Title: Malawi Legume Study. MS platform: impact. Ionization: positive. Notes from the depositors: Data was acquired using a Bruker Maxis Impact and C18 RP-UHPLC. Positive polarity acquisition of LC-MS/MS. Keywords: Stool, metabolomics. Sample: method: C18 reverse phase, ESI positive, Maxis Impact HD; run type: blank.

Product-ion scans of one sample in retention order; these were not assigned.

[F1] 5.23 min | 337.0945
{99.981, 49}; {133.063, 47}; {135.112, 60}; {145.103, 79}; {157.015, 51}; {183.118, 93}; {207.004, 67}; {207.915, 67}; {234.129, 49}; {250.139, 40}; {264.948, 58}; {265.959, 51}; {274.843, 49}; {290.216, 40}; {293.076, 70}; {294.903, 44}; {294.968, 40}; {315.217, 77}; {316.036, 77}; {319.944, 67}; {331.218, 72}; {332.796, 51}; {333.011, 63}; {334.236, 37}; {335.211, 100}

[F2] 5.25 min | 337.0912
{76.927, 31}; {98.990, 53}; {149.094, 33}; {200.010, 41}; {213.076, 31}; {221.074, 47}; {235.929, 52}; {257.100, 45}; {277.989, 41}; {289.115, 53}; {289.936, 52}; {295.059, 40}; {302.973, 66}; {303.072, 33}; {310.128, 100}; {313.078, 31}; {315.114, 55}; {319.272, 47}; {323.123, 28}; {331.196, 34}; {332.223, 34}; {335.206, 55}

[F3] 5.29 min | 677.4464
{140.068, 8}; {149.015, 7}; {189.954, 7}; {194.982, 7}; {204.778, 22}; {209.002, 8}; {211.036, 8}; {215.001, 8}; {295.962, 8}; {296.887, 8}; {341.939, 7}; {345.107, 9}; {375.078, 19}; {413.068, 8}; {456.270, 9}; {490.865, 10}; {573.808, 8}; {605.607, 8}; {615.903, 14}; {618.584, 10}; {626.023, 13}; {632.044, 10}; {633.029, 7}; {636.984, 7}; {650.484, 9}; {658.170, 8}; {675.477, 11}; {677.448, 100}

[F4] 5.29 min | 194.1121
{107.052, 8}; {135.042, 36}; {136.045, 10}; {142.980, 10}; {164.057, 6}; {170.986, 11}; {173.024, 9}; {194.114, 100}

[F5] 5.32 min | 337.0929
{151.145, 47}; {164.081, 49}; {178.096, 100}; {190.045, 34}; {202.051, 43}; {211.129, 34}; {218.004, 62}; {219.940, 45}; {220.888, 55}; {220.933, 47}; {229.158, 51}; {239.019, 55}; {239.232, 40}; {243.122, 34}; {243.917, 79}; {250.937, 34}; {270.913, 38}; {273.139, 43}; {279.077, 60}; {287.147, 43}; {307.143, 34}; {312.978, 51}; {329.963, 47}; {331.213, 66}; {334.866, 51}; {335.121, 45}; {335.160, 36}

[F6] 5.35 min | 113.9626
{78.997, 20}; {90.947, 100}; {113.965, 87}

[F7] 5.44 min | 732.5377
{117.095, 100}; {136.934, 38}; {156.079, 35}; {192.869, 40}; {209.141, 63}; {256.009, 40}; {265.914, 58}; {283.129, 53}; {303.148, 45}; {348.076, 38}; {494.783, 40}; {537.830, 47}; {544.968, 47}; {548.768, 40}; {555.896, 35}; {557.224, 40}; {620.930, 37}; {625.080, 35}; {630.969, 63}; {634.248, 55}; {641.375, 53}; {672.006, 42}; {689.054, 35}; {698.379, 35}; {712.361, 45}; {723.961, 37}; {730.949, 40}; {732.540, 52}

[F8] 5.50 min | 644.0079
{128.941, 8}; {133.929, 11}; {136.095, 7}; {172.945, 8}; {184.950, 11}; {198.965, 7}; {216.045, 8}; {279.989, 7}; {281.038, 14}; {334.909, 7}; {362.911, 8}; {400.874, 12}; {404.850, 9}; {443.239, 8}; {466.544, 8}; {475.956, 11}; {492.777, 9}; {516.043, 7}; {520.892, 8}; {533.988, 10}; {539.204, 8}; {547.034, 9}; {558.995, 10}; {580.887, 8}; {613.797, 8}; {629.339, 9}; {642.156, 10}; {644.011, 100}

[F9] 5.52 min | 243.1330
{122.025, 6}; {136.007, 12}; {175.026, 8}; {177.920, 9}; {179.991, 7}; {180.952, 7}; {197.028, 8}; {198.981, 11}; {200.898, 8}; {208.046, 5}; {219.148, 9}; {226.932, 7}; {243.134, 100}

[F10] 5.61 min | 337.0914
{149.128, 37}; {177.049, 42}; {179.083, 50}; {197.157, 69}; {206.932, 48}; {212.933, 40}; {232.998, 56}; {275.141, 46}; {302.898, 50}; {330.909, 48}; {335.227, 100}

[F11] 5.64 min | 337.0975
{83.091, 72}; {89.062, 56}; {99.986, 100}; {182.010, 59}; {208.853, 62}; {251.115, 62}; {256.005, 69}; {275.202, 44}; {281.127, 72}; {287.019, 69}; {296.944, 59}; {313.052, 44}; {313.913, 54}; {315.130, 62}; {331.208, 69}

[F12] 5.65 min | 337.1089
{95.092, 45}; {123.982, 29}; {136.918, 26}; {143.085, 53}; {186.193, 28}; {193.929, 47}; {198.939, 53}; {206.936, 26}; {224.945, 37}; {239.043, 45}; {240.087, 21}; {277.138, 29}; {285.000, 30}; {293.024, 28}; {309.046, 25}; {310.907, 26}; {327.159, 43}; {330.884, 21}; {331.214, 100}
